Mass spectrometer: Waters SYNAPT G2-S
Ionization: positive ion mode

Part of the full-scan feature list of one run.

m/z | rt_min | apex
278.135 | 3.75 | 1.6e3
235.133 | 3.75 | 1.3e3
323.184 | 3.75 | 1.3e3
273.112 | 3.75 | 1.1e3
224.165 | 3.75 | 1.1e3
159.117 | 3.75 | 9.5e2
151.112 | 3.75 | 9.2e2
107.086 | 3.75 | 6.9e2
228.091 | 3.75 | 5.7e2
181.086 | 3.75 | 5.3e2
131.086 | 3.75 | 5.3e2
105.070 | 3.75 | 5.3e2
253.143 | 3.75 | 5.1e2
311.181 | 3.75 | 4.5e2
118.065 | 3.75 | 4.4e2
189.127 | 3.75 | 4.0e2
210.110 | 3.77 | 6.5e3
299.055 | 3.77 | 5.3e3
413.196 | 3.77 | 5.1e3
399.206 | 3.77 | 3.3e3
226.075 | 3.77 | 2.6e3
311.143 | 3.77 | 2.4e3
286.108 | 3.77 | 1.5e3
188.128 | 3.77 | 1.3e3
291.120 | 3.77 | 1.1e3
153.091 | 3.77 | 9.7e2
1144.589 | 3.77 | 9.7e2
276.121 | 3.77 | 9.1e2
113.986 | 3.77 | 7.2e2
113.096 | 3.77 | 6.6e2
197.050 | 3.77 | 6.2e2
239.085 | 3.77 | 4.2e2
581.273 | 3.80 | 1.7e3
775.110 | 3.80 | 1.5e3
209.117 | 3.80 | 1.3e3
411.162 | 3.80 | 1.1e3
191.144 | 3.80 | 9.6e2
357.187 | 3.80 | 6.3e2
295.188 | 3.80 | 5.8e2
301.072 | 3.80 | 5.7e2
